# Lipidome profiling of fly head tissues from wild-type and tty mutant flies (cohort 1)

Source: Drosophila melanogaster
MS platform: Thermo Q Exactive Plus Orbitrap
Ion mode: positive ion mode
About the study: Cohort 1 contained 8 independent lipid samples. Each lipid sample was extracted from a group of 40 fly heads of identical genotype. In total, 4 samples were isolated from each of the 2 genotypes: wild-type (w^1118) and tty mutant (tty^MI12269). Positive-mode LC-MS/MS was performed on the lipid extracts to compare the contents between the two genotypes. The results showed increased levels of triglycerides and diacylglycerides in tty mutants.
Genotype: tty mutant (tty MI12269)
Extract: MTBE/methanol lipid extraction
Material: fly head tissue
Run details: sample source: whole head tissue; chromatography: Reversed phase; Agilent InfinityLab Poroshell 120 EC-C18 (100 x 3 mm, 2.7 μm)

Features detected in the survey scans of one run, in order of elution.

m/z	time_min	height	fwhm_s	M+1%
789.510	12.63	8.0e4	18	-
355.321	12.63	7.4e4	27	-
779.562	12.63	7.1e4	9	-
427.378	12.63	6.9e4	5	-
435.314	12.63	5.1e4	5	-
440.381	12.64	4.4e5	11	-
634.895	12.64	3.6e5	10	61
431.179	12.64	2.3e5	9	31
692.549	12.64	1.8e5	10	47
430.389	12.64	1.0e5	24	-
840.537	12.64	9.7e4	7	-
676.526	12.64	6.9e4	11	-
366.264	12.64	6.8e4	12	-
589.948	12.64	6.1e4	8	-
464.292	12.64	5.4e4	5	-
399.347	12.65	4.3e5	22	26
544.494	12.65	1.5e5	8	-
413.362	12.65	1.2e5	8	-
388.329	12.65	9.9e4	9	-
530.478	12.65	8.2e4	9	-
495.345	12.65	8.1e4	6	-
349.346	12.65	5.0e4	5	-
885.367	12.65	4.8e4	5	-
744.563	12.65	4.6e4	3	-
636.506	12.66	1.7e5	9	-
480.374	12.66	1.3e5	10	-
897.595	12.66	1.3e5	10	68
656.482	12.66	9.5e4	13	-
492.194	12.66	8.5e4	9	-
904.591	12.66	6.4e4	11	-
429.430	12.66	6.2e4	10	-
397.404	12.66	6.1e4	8	-
335.331	12.66	5.2e4	4	-
398.342	12.67	4.2e5	10	-
806.554	12.67	3.0e5	15	-
407.283	12.67	1.2e5	30	-
411.420	12.67	9.1e4	9	-
793.567	12.67	7.8e4	10	-
371.205	12.67	7.2e4	8	-
644.903	12.67	6.5e4	12	-
805.449	12.67	5.5e4	4	-
379.357	12.67	4.8e4	4	-
856.583	12.68	3.6e5	10	-
387.326	12.68	3.2e5	9	-
482.457	12.68	2.4e5	9	-
449.912	12.68	8.4e4	22	-
558.509	12.68	6.4e4	6	-
566.523	12.68	6.2e4	6	-
450.277	12.68	5.6e4	25	-
873.632	12.68	5.2e4	8	-
1081.699	12.68	5.2e4	7	-
741.546	12.68	1.1e5	10	-
374.326	12.68	6.3e4	12	-
380.254	12.68	5.8e4	4	-
441.385	12.69	9.9e4	10	-
825.486	12.69	6.4e4	3	-
430.888	12.70	2.4e5	31	-
663.507	12.70	2.3e5	12	37
777.524	12.70	2.0e5	8	-
368.235	12.70	9.7e4	10	-
563.515	12.70	5.6e4	11	-
638.466	12.71	1.5e5	9	-
708.534	12.71	1.3e5	12	-
646.500	12.71	1.2e5	8	-
723.517	12.71	9.4e4	8	-
363.304	12.71	8.1e4	7	-
742.479	12.71	8.0e4	9	75
658.442	12.71	7.6e4	8	-
690.552	12.72	4.5e5	9	46
314.305	12.72	8.3e4	13	-
569.305	12.72	6.9e4	13	-
312.326	12.72	6.1e4	12	-
385.415	12.73	2.9e5	6	30
807.558	12.73	1.5e5	17	-
418.425	12.73	1.5e5	6	-
367.227	12.73	1.4e5	9	-
551.295	12.73	1.4e5	5	-
464.446	12.73	1.3e5	9	-
708.457	12.73	1.1e5	6	-
778.558	12.73	1.1e5	7	-
483.460	12.73	1.0e5	11	-
824.484	12.73	9.8e4	13	-
892.591	12.73	8.8e4	18	-
796.739	12.73	8.2e4	5	-
393.315	12.73	8.1e4	10	-
654.530	12.73	7.2e4	7	-
781.484	12.73	7.1e4	6	-
524.303	12.73	6.8e4	7	-
395.349	12.74	3.9e5	7	31
675.508	12.74	3.8e5	9	-
776.520	12.74	3.6e5	9	-
758.473	12.74	2.6e5	10	47
714.551	12.74	2.2e5	9	46
740.543	12.74	2.0e5	9	-
677.692	12.74	1.4e5	6	60
774.564	12.74	1.3e5	15	-
715.511	12.74	1.0e5	19	-
674.547	12.74	8.9e4	5	-
712.534	12.74	7.2e4	5	-
791.627	12.74	5.8e4	6	-
316.126	12.74	5.6e4	4	-
310.310	12.74	5.3e4	7	-
331.002	12.74	4.8e4	8	-
645.497	12.74	3.3e5	10	-
407.388	12.74	1.5e5	11	-
649.901	12.74	1.1e5	12	-
371.400	12.74	7.5e4	7	-
812.540	12.75	2.2e5	21	61
396.334	12.75	9.9e4	11	-
820.957	12.75	7.2e4	3	-
758.569	12.75	7.2e4	4	-
758.551	12.75	6.4e4	8	-
552.298	12.75	5.5e4	8	-
893.594	12.75	4.9e4	5	-
405.300	12.75	4.9e4	8	-
362.339	12.76	2.7e5	7	27
676.511	12.76	1.7e5	12	-
679.709	12.76	1.2e5	6	-
501.390	12.76	1.1e5	11	-
375.374	12.76	9.8e4	7	-
652.449	12.76	8.4e4	10	-
568.355	12.76	7.4e4	8	-
759.958	12.76	6.6e4	10	-
424.297	12.76	6.3e4	11	-
464.293	12.76	5.2e4	7	-
674.476	12.77	2.9e5	10	44
307.248	12.77	1.2e5	16	-
750.537	12.77	1.1e5	5	-
621.974	12.77	7.9e4	7	-
524.431	12.77	6.9e4	11	-
435.315	12.77	5.1e4	4	-
395.331	12.78	2.8e5	10	-
685.552	12.78	1.7e5	12	-
535.300	12.78	1.3e5	10	-
705.723	12.78	9.7e4	7	-
801.941	12.79	1.8e5	8	72
744.543	12.79	1.6e5	7	-
801.550	12.79	1.5e5	12	-
375.402	12.79	5.9e4	4	-
411.431	12.80	2.0e5	6	38
551.328	12.80	1.8e5	9	45
764.508	12.80	1.5e5	16	-
819.953	12.80	9.9e4	5	-
771.515	12.80	9.8e4	8	-
594.944	12.80	9.6e4	71	53
759.453	12.80	8.6e4	8	-
398.399	12.80	8.4e4	12	-
409.404	12.80	7.9e4	17	-
536.303	12.80	7.6e4	10	-
703.707	12.80	5.7e4	6	-
393.409	12.80	5.7e4	3	-
650.403	12.80	5.5e4	9	-
845.572	12.81	2.8e5	10	-
749.533	12.81	2.8e5	7	-
368.380	12.81	2.7e5	8	-
388.355	12.81	1.8e5	8	-
591.947	12.81	1.0e5	5	-
526.410	12.81	9.8e4	7	-
615.582	12.81	8.6e4	9	-
790.521	12.81	8.0e4	3	-
684.457	12.81	4.4e5	10	48
665.484	12.81	2.5e5	10	-
374.399	12.81	1.4e5	8	-
638.434	12.81	1.4e5	9	-
842.575	12.81	9.2e4	13	-
892.982	12.81	8.8e4	8	138
825.549	12.81	7.1e4	11	-
571.454	12.81	6.1e4	3	-
354.285	12.81	5.7e4	14	-
861.594	12.81	5.0e4	4	-
828.574	12.82	3.2e5	10	-
587.540	12.82	8.5e4	4	-
339.362	12.82	6.8e4	8	-
393.291	12.82	6.2e4	13	-
734.472	12.83	2.2e5	9	42
734.577	12.83	1.9e5	8	53
522.460	12.83	1.1e5	8	-
349.346	12.83	8.1e4	9	-
571.472	12.83	7.0e4	8	-
484.408	12.83	6.3e4	10	-
601.492	12.83	5.5e4	4	-
386.399	12.84	1.0e5	12	-
512.431	12.84	8.8e4	13	-
750.537	12.84	7.3e4	5	-
760.547	12.84	6.7e4	8	-
386.363	12.84	5.9e4	4	-
684.541	12.85	2.1e5	10	-
831.658	12.85	1.8e5	10	-
694.529	12.85	1.7e5	11	-
758.449	12.85	1.4e5	11	62
740.437	12.85	1.3e5	4	99
729.913	12.85	1.2e5	10	58
565.519	12.85	1.1e5	16	-
416.446	12.85	1.1e5	12	-
486.356	12.85	9.4e4	22	-
413.266	12.85	7.8e4	6	-
763.597	12.85	6.5e4	5	-
601.507	12.85	5.2e4	5	-
844.569	12.86	4.8e5	12	-
817.642	12.86	1.5e5	5	-
765.511	12.86	1.0e5	12	-
536.613	12.86	7.1e4	5	-
811.954	12.87	4.6e5	5	-
462.147	12.87	3.8e5	9	-
697.544	12.87	3.7e5	8	25
741.528	12.87	2.5e5	7	-
521.457	12.87	2.4e5	9	-
832.569	12.87	2.4e5	13	48
878.619	12.87	2.4e5	11	-
800.543	12.87	2.0e5	25	-
740.519	12.87	1.2e5	8	-
464.144	12.87	1.1e5	10	-
731.171	12.87	9.4e4	15	-
400.378	12.87	6.6e4	9	-
657.495	12.87	6.6e4	8	-
679.540	12.87	3.9e5	6	-
829.579	12.87	1.8e5	10	42
505.387	12.87	1.5e5	9	-
528.462	12.87	1.3e5	14	-
700.403	12.87	1.1e5	9	99
663.507	12.87	6.8e4	5	-
674.557	12.88	2.3e5	8	36
718.414	12.88	1.8e5	7	-
421.272	12.88	9.5e4	6	-
768.494	12.89	2.6e5	10	-
742.030	12.89	2.4e5	9	-
412.415	12.89	1.7e5	10	-
444.441	12.89	1.2e5	16	-
447.915	12.89	8.7e4	15	-
384.296	12.89	5.7e4	4	-
323.331	12.89	5.6e4	8	-
879.623	12.90	1.3e5	8	-
453.394	12.90	1.3e5	7	-
328.321	12.90	9.9e4	8	-
377.378	12.90	5.8e4	3	-
312.253	12.90	5.5e4	4	-
427.378	12.91	4.2e5	11	-
444.405	12.91	3.2e5	11	31
832.661	12.91	1.0e5	10	-
400.254	12.91	8.1e4	11	-
529.503	12.91	7.6e4	6	-
803.538	12.92	3.6e5	7	-
812.959	12.92	2.2e5	7	-
483.405	12.92	2.1e5	13	-
792.556	12.92	1.5e5	15	-
445.120	12.92	1.0e5	10	-
889.664	12.92	7.1e4	3	-
540.499	12.92	7.1e4	6	-
536.504	12.92	6.5e4	4	-
506.390	12.92	5.7e4	8	-
465.394	12.93	4.2e5	11	36
802.558	12.93	2.3e5	6	-
420.269	12.93	1.8e5	8	-
548.476	12.93	1.6e5	10	-
591.535	12.93	1.4e5	13	-
526.483	12.93	9.7e4	11	-
514.483	12.93	9.2e4	7	-
355.357	12.93	8.8e4	14	-
378.323	12.93	8.7e4	7	-
444.275	12.93	8.1e4	5	-
488.431	12.93	4.4e5	10	48
430.462	12.93	4.0e5	10	37
775.548	12.93	1.9e5	9	-
765.537	12.93	1.4e5	4	-
395.388	12.93	1.4e5	23	-
339.211	12.93	1.3e5	12	-
772.549	12.93	1.2e5	10	-
463.146	12.93	1.1e5	8	-
668.619	12.93	8.0e4	5	-
650.475	12.94	4.5e5	14	39
686.558	12.94	2.8e5	10	-
533.884	12.94	1.8e5	16	-
790.521	12.94	1.4e5	10	-
591.947	12.94	1.0e5	5	-
833.603	12.94	8.9e4	6	-
604.504	12.94	8.5e4	5	-
629.192	12.94	4.7e4	3	-
812.456	12.95	3.2e5	10	-
597.467	12.95	1.4e5	5	-
351.362	12.95	7.6e4	8	-
413.418	12.95	6.3e4	3	-
701.496	12.96	3.4e5	11	-
528.499	12.96	1.9e5	9	-
644.389	12.96	9.7e4	5	-
508.473	12.96	8.4e4	14	-
750.452	12.97	2.4e5	10	85
627.362	12.97	2.0e5	9	-
692.502	12.97	1.4e5	13	-
737.604	12.97	1.2e5	6	-
705.570	12.97	1.2e5	8	-
791.527	12.97	7.2e4	3	-
493.408	12.97	7.0e4	17	-
340.214	12.97	5.2e4	5	-
761.491	12.98	4.6e5	11	-
839.628	12.98	1.8e5	12	-
775.596	12.98	1.6e5	12	-
906.606	12.98	1.4e5	11	-
755.900	12.98	7.0e4	6	-
776.542	12.99	3.5e5	17	60
720.496	12.99	1.8e5	10	-
428.382	12.99	1.5e5	14	-
548.451	12.99	9.1e4	4	-
598.470	12.99	8.6e4	7	-
359.315	13.00	1.0e5	11	-
400.254	13.00	7.2e4	2	-
711.477	13.00	4.8e5	9	-
862.625	13.00	2.4e5	8	-
704.567	13.00	2.2e5	9	-
377.320	13.00	2.1e5	10	-
789.611	13.00	2.0e5	10	-
825.611	13.00	1.3e5	10	-
762.493	13.00	1.3e5	8	-
603.511	13.00	1.2e5	6	-
307.190	13.00	8.7e4	6	-
500.466	13.00	7.7e4	6	-
814.606	13.01	2.6e5	8	-
681.494	13.01	2.2e5	10	-
656.910	13.01	2.1e5	9	76
449.353	13.01	1.7e5	11	-
642.506	13.01	1.7e5	6	-
547.458	13.01	1.5e5	5	-
598.491	13.01	1.5e5	10	-
597.474	13.01	1.4e5	4	-
710.416	13.02	3.0e5	10	76
534.452	13.02	3.0e5	9	-
547.449	13.02	1.3e5	5	-
490.462	13.02	1.2e5	10	-
722.513	13.03	1.4e5	9	45
699.504	13.03	1.3e5	8	-
469.329	13.03	1.1e5	13	-
597.457	13.03	9.1e4	12	-
434.882	13.03	7.4e4	7	-
563.916	13.03	6.3e4	5	-
426.430	13.04	1.1e5	13	-
742.519	13.05	2.6e5	6	-
839.564	13.05	2.2e5	7	46
857.674	13.05	1.7e5	12	-
687.559	13.05	1.6e5	9	-
843.659	13.05	9.9e4	5	-
597.488	13.06	3.7e5	9	-
830.590	13.06	3.1e5	9	-
548.467	13.06	2.6e5	8	-
381.373	13.06	1.8e5	10	-
757.215	13.06	1.2e5	9	-
535.455	13.06	1.2e5	12	-
850.588	13.06	1.2e5	7	-
409.404	13.06	1.2e5	16	-
500.466	13.06	6.4e4	3	-
579.535	13.06	2.7e5	10	56
856.591	13.06	2.2e5	12	61
518.493	13.06	2.0e5	6	-
767.542	13.06	1.9e5	10	95
383.352	13.06	1.4e5	13	-
628.365	13.06	1.3e5	10	-
703.538	13.06	1.2e5	8	-
650.005	13.06	8.0e4	7	-
726.447	13.06	6.6e4	4	-
591.947	13.06	6.2e4	4	-
641.501	13.07	3.0e5	12	-
913.590	13.07	1.7e5	5	-
574.475	13.07	1.6e5	5	-
863.628	13.07	1.5e5	10	-
589.556	13.07	1.3e5	5	48
803.561	13.07	1.2e5	16	-
597.466	13.07	1.1e5	6	-
514.447	13.08	4.1e5	12	-
685.528	13.08	1.6e5	9	-
337.346	13.08	1.3e5	13	-
364.233	13.08	1.0e5	5	-
430.259	13.08	7.9e4	6	-
680.545	13.09	5.1e5	10	60
354.373	13.09	1.4e5	7	-
728.521	13.10	4.8e5	7	-
536.504	13.10	4.3e5	10	38
679.540	13.10	4.1e5	9	-
849.585	13.10	2.3e5	7	-
831.593	13.10	1.8e5	8	-
649.527	13.10	1.7e5	8	-
357.336	13.10	1.6e5	9	-
794.508	13.10	1.5e5	11	-
369.336	13.10	9.9e4	14	-
340.348	13.10	8.4e4	5	-
594.944	13.10	8.4e4	5	-
755.889	13.10	8.3e4	6	-
554.514	13.11	5.0e5	7	38
766.536	13.11	1.6e5	11	-
598.504	13.11	1.1e5	11	-
547.444	13.11	9.8e4	4	-
363.228	13.11	9.1e4	5	-
434.284	13.11	9.0e4	14	-
742.582	13.12	1.6e5	9	-
642.505	13.12	1.1e5	6	-
566.212	13.12	1.1e5	4	-
403.232	13.13	9.5e4	6	-
764.543	13.14	4.0e5	10	49
737.641	13.14	2.1e5	8	-
840.623	13.14	1.6e5	6	-
356.279	13.14	1.1e5	4	-
718.519	13.15	3.1e5	7	-
869.372	13.15	2.5e5	7	-
